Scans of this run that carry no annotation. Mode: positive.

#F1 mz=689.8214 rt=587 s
115.0712;0.204 117.0869;0.383
157.1189;0.341 158.1210;0.144
175.1303;0.291 233.1736;0.231
239.2328;0.219 266.2798;0.107
291.2129;0.096 313.2715;1.000
331.2823;0.267 349.2554;0.141
357.2767;0.128 389.2528;0.096
478.3036;0.093 637.4080;0.104
667.4148;0.110 689.8185;0.095

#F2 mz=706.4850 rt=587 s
115.0713;0.050 117.0864;0.131
133.0797;0.038 157.1174;0.067
175.1292;0.142 176.1344;0.023
215.1483;0.025 233.1715;0.072
255.1547;0.034 313.1950;0.027
337.1045;0.056 349.2597;0.026
365.1341;1.000 366.1377;0.164
367.1342;0.031 421.2419;0.024
665.4517;0.024 679.4458;0.027

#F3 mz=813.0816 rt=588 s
115.0705;0.240 117.0871;0.883
157.1207;0.510 175.1294;0.822
186.1205;0.437 215.1414;0.345
233.1734;1.000 244.1642;0.369
273.1835;0.434 291.2151;0.658
331.2228;0.292 349.2569;0.249
447.2924;0.441 505.3386;0.295
563.3781;0.344 621.4137;0.317
679.4512;0.365 813.0836;0.303

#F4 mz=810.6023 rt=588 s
99.0756;0.334 115.0720;0.298
117.0880;0.512 157.1214;0.190
175.1303;1.000 186.1204;0.356
233.1745;0.925 242.1850;0.203
244.1625;0.476 273.1823;0.224
291.2134;0.549 349.2542;0.311
389.2510;0.346 465.3411;0.208
505.3358;0.218 563.3792;0.289
621.4258;0.224 679.4719;0.233

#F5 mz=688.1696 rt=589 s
87.0427;0.087 99.0840;0.112
115.0738;0.141 117.0866;0.307
157.1183;0.216 175.1306;0.276
195.1489;0.096 209.1257;0.093
233.1723;0.272 239.2321;0.150
291.2104;0.093 313.2720;1.000
314.2752;0.188 377.2132;0.089
401.2483;0.089 435.2539;0.128
453.3062;0.085 623.3867;0.117

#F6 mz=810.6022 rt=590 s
117.0858;0.575 157.1196;0.358
175.1294;1.000 186.1185;0.313
215.1439;0.332 233.1706;0.937
244.1636;0.417 291.2164;0.457
302.2060;0.321 389.2501;0.216
407.3042;0.231 447.2893;0.321
505.3332;0.350 563.3751;0.370
621.4112;0.218 679.4585;0.216
737.4989;0.217 810.6124;0.275

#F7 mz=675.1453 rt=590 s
115.0689;0.032 117.0864;0.081
133.0811;0.036 157.1212;0.021
175.1296;0.135 233.1677;0.067
235.1591;0.039 291.2077;0.031
292.2216;0.023 337.1035;0.635
338.1061;0.053 365.1342;1.000
365.1922;0.029 366.1401;0.023
377.2104;0.022 449.2741;0.028
463.2789;0.024 637.4061;0.024

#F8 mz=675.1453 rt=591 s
117.0863;0.097 118.0887;0.024
133.0834;0.037 157.1177;0.087
163.0695;0.035 175.1284;0.112
186.1223;0.049 215.1569;0.026
226.9447;0.022 233.1727;0.133
252.1599;0.029 291.2171;0.033
337.1025;0.645 338.1048;0.065
365.1340;1.000 369.2432;0.025
447.2865;0.028 621.4236;0.026

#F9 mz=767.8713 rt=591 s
99.0750;0.409 115.0690;0.271
117.0868;0.803 118.0925;0.155
133.0815;0.251 157.1200;0.421
159.1337;0.301 175.1300;1.000
197.1098;0.164 215.1593;0.272
233.1725;0.572 249.1674;0.182
273.2057;0.166 291.2176;0.487
337.1012;0.258 341.2189;0.199
581.3480;0.155 767.8648;0.196

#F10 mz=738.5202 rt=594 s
99.0749;0.470 115.0717;0.490
117.0867;0.589 133.0829;0.171
147.1003;0.196 157.1175;0.635
159.1333;0.251 175.1293;0.924
205.1440;0.174 215.1638;0.322
233.1726;1.000 234.1734;0.277
235.1507;0.209 291.2118;0.266
365.1282;0.196 391.2221;0.210
491.3104;0.190 725.4556;0.209

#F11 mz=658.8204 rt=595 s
87.0406;0.160 99.0753;0.154
117.0875;0.649 137.1015;0.204
157.1199;0.204 175.1282;1.000
233.1739;0.618 239.1445;0.189
281.1888;0.201 291.2147;0.252
320.8666;0.165 337.1039;0.162
377.2226;0.161 391.2365;0.153
419.2491;0.163 493.2978;0.153
593.3851;0.214 609.3953;0.183

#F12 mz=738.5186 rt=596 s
99.0768;0.179 115.0727;0.232
117.0888;0.565 133.0805;0.302
147.0958;0.137 157.1191;0.767
175.1288;0.896 177.1064;0.172
231.1604;0.164 233.1741;1.000
235.1505;0.121 291.2144;0.152
333.1823;0.126 337.0962;0.157
365.1435;0.138 491.3137;0.126
549.3466;0.122 579.3686;0.127

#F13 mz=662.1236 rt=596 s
87.0405;0.162 99.0762;0.280
108.0811;0.145 115.0681;0.157
117.0873;1.000 133.0790;0.153
157.1184;0.268 175.1279;0.577
177.1118;0.220 233.1721;0.670
234.1762;0.186 239.1419;0.170
291.2112;0.203 365.1316;0.143
447.2917;0.268 551.3341;0.166
563.3759;0.208 609.3667;0.185

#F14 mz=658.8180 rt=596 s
99.0768;0.346 117.0882;0.604
133.0829;0.268 157.1178;0.218
175.1302;1.000 176.1311;0.209
186.1248;0.170 216.9167;0.190
233.1725;0.670 239.1506;0.228
313.1961;0.195 331.2014;0.169
389.2419;0.376 447.2888;0.170
477.2959;0.184 563.3778;0.214
609.3874;0.195 621.4106;0.222

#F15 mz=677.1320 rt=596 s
117.0851;0.048 157.1178;0.055
175.1277;0.078 233.1720;0.050
337.1025;0.459 338.1040;0.050
365.1331;1.000 366.1385;0.137
447.2894;0.025

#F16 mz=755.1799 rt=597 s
99.0770;0.309 101.0896;0.204
115.0693;0.258 117.0870;1.000
133.0832;0.250 157.1182;0.433
173.1125;0.213 175.1301;0.910
177.1067;0.231 186.1198;0.316
233.1738;0.715 245.1553;0.178
291.2153;0.432 327.1979;0.248
337.0980;0.155 338.0947;0.160
534.3327;0.156 709.4774;0.154

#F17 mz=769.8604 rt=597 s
99.0758;0.189 115.0738;0.452
117.0868;0.775 133.0827;0.294
145.1166;0.192 157.1191;0.655
173.0972;0.199 175.1294;1.000
176.1337;0.258 186.1210;0.179
233.1702;0.862 273.1865;0.178
281.1957;0.218 291.2128;0.396
337.1061;0.291 407.2898;0.166
535.3389;0.260 753.5005;0.184

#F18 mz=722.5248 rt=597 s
115.0714;0.372 117.0864;0.397
157.1188;0.454 175.1288;1.000
176.1317;0.200 186.1197;0.366
215.1452;0.267 233.1721;0.847
273.1841;0.199 291.2132;0.514
331.2076;0.197 349.2545;0.253
389.2473;0.281 407.3007;0.197
447.2943;0.273 505.3361;0.267
621.4196;0.341 679.4540;0.316

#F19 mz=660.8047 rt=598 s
115.0711;0.303 117.0875;0.889
118.0899;0.182 133.0838;0.219
157.1189;0.630 175.1293;1.000
186.1188;0.244 197.1115;0.196
215.1565;0.166 233.1721;0.531
291.2130;0.222 349.2565;0.177
375.2264;0.191 389.2510;0.203
447.2893;0.218 551.3437;0.154
563.3820;0.192 609.3835;0.193

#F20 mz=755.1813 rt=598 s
99.0751;0.116 115.0722;0.137
117.0865;0.585 157.1174;0.601
173.0960;0.125 175.1287;1.000
177.1084;0.144 215.1617;0.222
217.1264;0.145 233.1712;0.808
291.2107;0.264 305.1581;0.121
337.0997;0.178 349.2524;0.114
447.2892;0.123 634.4355;0.153
655.3865;0.139 753.5246;0.180

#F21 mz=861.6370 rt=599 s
99.0730;0.253 115.0716;0.300
117.0854;0.893 157.1202;0.540
159.1346;0.239 175.1301;1.000
179.1129;0.218 186.1196;0.217
233.1693;0.983 235.1524;0.235
244.1597;0.284 291.2119;0.366
302.2040;0.223 337.1072;0.218
407.2990;0.360 447.2892;0.251
665.4434;0.330 861.6481;0.354

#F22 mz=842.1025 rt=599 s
117.0863;0.563 157.1196;0.403
159.1331;0.256 175.1289;1.000
176.1286;0.269 233.1717;0.573
244.1604;0.188 270.7077;0.269
271.2175;0.201 291.2129;0.513
407.2922;0.250 447.2867;0.293
505.3314;0.244 563.3785;0.290
679.4731;0.247 737.4993;0.200
839.6286;0.225 842.1005;0.517

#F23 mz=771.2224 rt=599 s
117.0862;0.718 157.1187;0.318
159.1324;0.215 175.1299;1.000
233.1696;0.940 234.1820;0.201
349.2573;0.293 365.1292;0.212
389.2465;0.239 447.2924;0.179
477.2957;0.191 496.3286;0.245
505.3353;0.203 525.2893;0.245
535.3304;0.205 563.3783;0.241
622.3984;0.185 737.4902;0.192

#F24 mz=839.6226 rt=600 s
115.0707;0.224 117.0872;0.512
133.0817;0.168 157.1170;0.447
175.1277;0.875 186.1159;0.234
233.1711;1.000 234.1797;0.159
250.1988;0.189 262.1906;0.302
271.2031;0.161 291.2136;0.391
389.2542;0.334 447.2912;0.347
500.3742;0.167 621.4100;0.262
737.4913;0.163 831.6179;0.160

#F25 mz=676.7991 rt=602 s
133.0811;0.033 157.1181;0.034
175.1292;0.031 233.1681;0.028
337.1027;0.435 338.1090;0.057
365.1339;1.000 366.1370;0.143
505.3375;0.029

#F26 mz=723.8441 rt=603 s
99.0766;0.140 115.0728;0.433
117.0870;0.852 133.0813;0.157
157.1175;0.444 175.1309;1.000
186.1199;0.182 233.1719;0.738
244.1636;0.175 291.2133;0.280
349.2555;0.138 389.2521;0.201
438.2903;0.204 447.2939;0.201
505.3310;0.196 563.3728;0.273
621.4197;0.250 679.4552;0.262

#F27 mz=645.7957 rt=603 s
115.0713;0.204 117.0869;0.532
133.0835;0.228 157.1190;0.335
166.1252;0.166 175.1303;1.000
176.1322;0.159 195.1173;0.160
233.1739;0.496 273.1872;0.198
291.2176;0.360 337.1062;0.304
389.2555;0.185 447.2890;0.475
505.3420;0.202 563.3718;0.272
622.4225;0.237 623.3888;0.167

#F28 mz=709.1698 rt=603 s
99.0739;0.041 115.0709;0.059
117.0867;0.202 147.0988;0.051
157.1206;0.101 175.1282;0.128
186.1204;0.047 208.1338;0.040
215.1652;0.031 233.1725;0.158
337.1011;0.061 365.1331;1.000
366.1346;0.198 367.2234;0.032
405.2483;0.048 407.3001;0.035
477.3146;0.049 505.3274;0.031

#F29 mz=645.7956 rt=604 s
115.0718;0.488 117.0873;0.852
157.1191;0.432 158.0875;0.200
175.1304;1.000 177.1078;0.321
186.1184;0.207 233.1693;0.896
244.1618;0.221 291.2173;0.334
337.1040;0.237 389.2566;0.218
391.2275;0.258 447.2861;0.269
505.3277;0.302 507.3122;0.359
563.3834;0.339 623.3978;0.203

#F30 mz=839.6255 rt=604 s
99.0759;0.290 115.0708;0.388
117.0864;0.880 157.1186;0.531
159.1360;0.446 175.1302;1.000
186.1199;0.505 215.1432;0.279
233.1725;0.930 244.1642;0.309
291.2141;0.509 389.2527;0.283
447.2931;0.304 505.3313;0.341
621.4203;0.354 679.4579;0.461
737.4988;0.381 839.6190;0.283

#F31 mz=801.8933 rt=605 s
87.0401;0.121 99.0746;0.295
115.0704;0.592 117.0862;1.000
157.1189;0.686 175.1303;0.805
177.1096;0.136 197.1092;0.170
233.1703;0.312 291.2121;0.227
319.7437;0.125 349.2571;0.155
393.2116;0.132 646.9489;0.128
667.4758;0.126 739.4740;0.121
797.5742;0.123 801.8954;0.304

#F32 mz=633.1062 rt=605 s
99.0769;0.288 115.0714;0.281
117.0861;0.982 157.1187;0.250
175.1282;1.000 215.1586;0.229
233.1729;0.875 291.2127;0.278
389.2474;0.447 405.2430;0.323
445.2779;0.249 447.2950;0.409
448.2993;0.229 505.3383;0.505
521.3281;0.441 563.3796;0.267
579.3625;0.295 621.4153;0.247

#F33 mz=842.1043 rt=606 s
117.0866;0.992 157.1184;0.812
175.1295;0.911 186.1208;0.960
215.1427;0.642 233.1723;0.985
244.1651;0.638 273.1836;0.674
291.2144;0.569 302.2056;0.420
389.2478;0.427 407.2994;0.327
447.2907;0.321 505.3360;0.454
563.3788;0.329 621.4206;0.598
679.4570;0.382 842.1061;1.000

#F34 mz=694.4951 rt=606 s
99.0756;0.245 115.0729;0.271
117.0873;0.650 133.0845;0.245
134.0882;0.132 157.1178;0.333
172.1112;0.140 175.1307;1.000
177.1053;0.162 197.1134;0.167
233.1725;0.589 234.1780;0.211
291.2170;0.405 337.1001;0.175
419.2632;0.219 447.2985;0.132
637.4146;0.177 681.4467;0.169

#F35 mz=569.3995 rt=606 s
115.0711;0.264 117.0874;0.394
175.1294;0.483 206.1373;0.252
226.9505;0.425 233.1733;0.391
255.1515;0.263 313.1986;0.238
331.2122;0.275 337.0982;0.268
351.2202;0.210 389.2494;0.379
445.2806;0.211 447.2913;0.686
448.2903;0.259 505.3336;1.000
554.3575;0.231 563.3779;0.515

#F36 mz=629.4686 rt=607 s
117.0859;0.689 133.0803;0.274
157.1187;0.234 175.1297;1.000
191.1265;0.268 233.1739;1.000
331.2191;0.239 347.2057;0.352
389.2479;0.332 405.2400;0.285
447.2986;0.365 463.2825;0.428
505.3314;0.276 521.3281;0.270
579.3664;0.349 621.4182;0.260
622.4203;0.238 629.4729;0.256

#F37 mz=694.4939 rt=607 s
99.0762;0.263 115.0717;0.342
117.0865;0.395 133.0820;0.374
157.1196;0.517 159.1382;0.139
166.1252;0.141 175.1311;1.000
186.1218;0.183 208.1340;0.141
233.1729;0.656 291.2173;0.195
337.1029;0.153 361.2238;0.144
381.1099;0.147 405.2461;0.138
435.2527;0.171 463.2829;0.153

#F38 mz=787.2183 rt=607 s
99.0778;0.194 115.0735;0.365
117.0868;0.888 133.0815;0.273
157.1202;0.619 159.1339;0.265
175.1288;0.817 176.1377;0.359
201.1251;0.156 215.1629;0.171
233.1752;1.000 349.2510;0.293
365.1306;0.237 369.2563;0.154
407.3035;0.154 445.2365;0.239
737.4929;0.231 787.2252;0.161

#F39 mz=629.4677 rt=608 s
99.0744;0.228 117.0876;0.743
133.0832;0.248 157.1200;0.520
175.1294;1.000 191.1249;0.462
233.1738;0.614 249.1664;0.235
291.2147;0.300 338.1114;0.220
365.1351;0.225 389.2501;0.452
405.2500;0.265 447.2880;0.319
461.2711;0.237 505.3315;0.284
506.3352;0.335 622.4184;0.255

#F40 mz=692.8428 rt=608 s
99.0768;0.299 115.0715;0.370
117.0883;0.687 147.0991;0.156
157.1207;0.445 175.1297;0.875
177.1135;0.184 191.1206;0.212
233.1714;1.000 291.2152;0.282
349.2556;0.159 357.2801;0.173
389.2489;0.182 421.2358;0.171
458.3342;0.148 579.3685;0.160
621.4032;0.203 690.6963;0.177

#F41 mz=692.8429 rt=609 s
99.0744;0.191 115.0714;0.454
117.0854;0.957 133.0782;0.281
137.1053;0.189 157.1193;0.687
175.1299;1.000 186.1206;0.213
205.1384;0.228 226.9467;0.290
233.1714;0.836 291.2161;0.337
341.2195;0.207 357.2835;0.281
505.3416;0.243 621.4160;0.227
651.4266;0.261 681.4433;0.207

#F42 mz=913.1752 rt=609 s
115.0714;0.320 117.0878;0.685
157.1223;0.408 159.1353;0.227
175.1311;1.000 176.1333;0.295
201.1253;0.209 233.1716;0.923
244.1643;0.263 250.2080;0.212
281.1964;0.246 291.2184;0.397
361.2186;0.247 444.8261;0.209
465.3365;0.356 496.3661;0.232
737.4985;0.298 913.1790;0.617

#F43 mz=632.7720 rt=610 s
115.0725;0.287 117.0875;1.000
157.1174;0.196 175.1301;0.961
186.1214;0.183 215.1423;0.161
226.9467;0.199 233.1700;0.689
359.2197;0.163 371.2354;0.172
389.2467;0.244 447.2872;0.261
463.2901;0.316 505.3249;0.294
506.3385;0.171 521.3369;0.487
563.3683;0.220 620.4066;0.175

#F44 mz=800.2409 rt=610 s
87.0411;0.157 108.0863;0.161
115.0728;0.421 117.0878;0.483
133.0817;0.272 157.1184;0.306
159.1349;0.211 175.1284;0.902
176.1325;0.139 191.1280;0.156
221.1372;0.149 233.1729;1.000
291.2145;0.421 337.1035;0.311
642.9327;0.153 725.4645;0.141
774.5363;0.151 796.5462;0.147

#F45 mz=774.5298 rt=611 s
99.0756;0.274 101.0944;0.182
115.0712;0.374 117.0877;0.518
133.0841;0.354 157.1191;0.750
172.1044;0.188 175.1287;1.000
233.1709;0.532 283.1685;0.240
349.2520;0.234 407.2920;0.250
549.3525;0.186 651.4304;0.302
681.4551;0.201 767.5222;0.200
772.5483;0.247 774.5309;0.500

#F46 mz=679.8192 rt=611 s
117.0869;0.023 157.1190;0.024
175.1305;0.029 233.1745;0.024
337.1030;0.468 338.1044;0.081
365.1345;1.000 366.1376;0.241
367.1395;0.026

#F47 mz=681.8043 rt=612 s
117.0863;0.036 175.1321;0.027
233.1715;0.034 337.1021;0.492
338.1054;0.129 339.1082;0.025
365.1340;1.000 366.1378;0.286
367.1377;0.064

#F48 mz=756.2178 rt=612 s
115.0730;0.435 117.0871;0.835
157.1186;0.657 175.1292;1.000
186.1203;0.243 191.1215;0.240
233.1753;0.280 291.2198;0.349
337.0985;0.761 338.1099;0.197
349.2549;0.302 365.1365;0.228
407.2979;0.229 433.2798;0.271
445.2252;0.446 521.3329;0.193
549.3562;0.308 681.4424;0.207

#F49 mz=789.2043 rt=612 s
108.0787;0.201 115.0695;0.497
117.0855;1.000 157.1178;0.684
159.1337;0.221 175.1290;0.899
195.1200;0.207 215.1620;0.431
232.1240;0.222 233.1703;0.583
234.1741;0.214 291.2145;0.448
349.2559;0.281 417.2657;0.247
445.2321;0.259 533.3473;0.215
695.4593;0.225 789.2101;0.384

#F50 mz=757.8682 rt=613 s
115.0706;0.232 117.0870;0.818
157.1194;0.543 175.1297;1.000
177.1102;0.198 233.1708;0.830
291.2133;0.197 337.1003;0.646
338.1075;0.285 365.1347;0.154
389.2470;0.170 445.2304;0.337
447.2917;0.155 464.2827;0.157
563.3655;0.151 662.4678;0.145
755.4720;0.211 757.8754;0.144

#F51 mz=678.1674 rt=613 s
117.0865;0.036 175.1285;0.047
233.1743;0.046 337.1024;0.388
338.1067;0.080 365.1342;1.000
366.1390;0.210

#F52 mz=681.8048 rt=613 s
117.0864;0.038 175.1301;0.034
233.1736;0.035 337.1034;0.495
338.1075;0.094 365.1343;1.000
366.1375;0.231 367.1418;0.063

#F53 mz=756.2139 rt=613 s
89.0564;0.154 115.0712;0.351
117.0874;0.806 133.0839;0.280
137.1034;0.169 157.1203;0.544
159.1344;0.133 175.1298;1.000
176.1353;0.144 186.1189;0.146
215.1434;0.166 233.1722;0.755
291.2133;0.343 337.1013;0.621
338.1071;0.234 349.2585;0.139
445.2287;0.284 447.2946;0.205

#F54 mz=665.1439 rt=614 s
108.0829;0.175 115.0733;0.274
117.0880;0.898 133.0819;0.340
157.1203;0.388 158.1205;0.201
175.1300;1.000 177.1101;0.239
233.1734;0.775 291.2099;0.229
337.1041;0.374 389.2513;0.245
439.2783;0.180 447.2916;0.283
491.3192;0.196 505.3310;0.239
535.3424;0.239 563.3766;0.217

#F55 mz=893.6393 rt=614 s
117.0854;0.436 157.1204;0.414
158.1217;0.162 175.1282;0.550
215.1572;0.174 233.1727;0.588
234.1724;0.163 244.1598;0.414
273.1825;0.212 279.2303;0.178
291.2185;0.199 349.2595;0.196
505.3337;0.205 607.4083;0.246
679.4514;0.244 890.6658;0.237
891.1634;0.281 893.6393;1.000

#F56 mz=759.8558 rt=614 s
99.0756;0.298 108.0804;0.140
115.0737;0.340 117.0858;0.865
133.0828;0.354 157.1192;0.542
159.1349;0.169 173.0934;0.198
175.1307;1.000 208.1350;0.166
215.1411;0.175 215.1583;0.166
233.1720;0.620 349.2523;0.152
445.2299;0.322 623.4044;0.140
717.5015;0.212 739.4700;0.143

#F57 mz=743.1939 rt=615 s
117.0878;1.000 133.0810;0.333
157.1170;0.273 159.1310;0.172
175.1295;0.652 197.1142;0.157
226.9456;0.164 233.1735;0.560
235.1792;0.143 337.1075;0.198
341.2185;0.137 397.2410;0.171
447.2904;0.136 563.3741;0.147
618.4446;0.139 667.4202;0.196
679.4636;0.241 709.4774;0.138

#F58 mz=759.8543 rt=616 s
99.0769;0.224 115.0708;0.425
117.0874;0.938 157.1206;0.751
175.1301;0.904 215.1616;0.202
231.1517;0.181 233.1711;1.000
234.1746;0.172 235.1593;0.155
291.2152;0.327 337.0981;0.167
349.2588;0.170 445.2282;0.527
446.2255;0.166 563.3837;0.163
679.4600;0.223 759.8497;0.274

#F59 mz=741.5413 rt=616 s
87.0443;0.208 115.0709;0.603
117.0870;0.789 133.0818;0.420
157.1181;0.339 159.1332;0.199
175.1300;1.000 205.1460;0.205
215.1587;0.288 233.1715;0.842
234.1725;0.328 235.1547;0.223
291.2120;0.469 386.2696;0.210
447.2906;0.282 505.3296;0.229
523.3872;0.225 679.4688;0.186

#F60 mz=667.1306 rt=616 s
117.0891;0.553 157.1186;0.466
175.1289;1.000 176.1342;0.236
177.1084;0.275 226.9480;0.275
233.1716;0.694 291.2159;0.332
337.0972;0.235 389.2539;0.398
405.2503;0.236 419.2588;0.249
433.2747;0.245 447.2919;0.491
491.3188;0.258 505.3309;0.614
563.3760;0.393 621.4191;0.397

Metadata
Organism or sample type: Mus musculus
Mass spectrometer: maXis
Preparation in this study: Feces extracted overnight in 70:30 methanol-water, homogenized; C18 HPLC or UPLC with water-acetonitrile 0.1% formic acid gradient; Bruker maXis qTOF, positive-ion data-dependent MS/MS.
Strain: C57BL/6NHsd
Material: feces
Data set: Letrozole Treated Mice Fecal Metabolome
Repository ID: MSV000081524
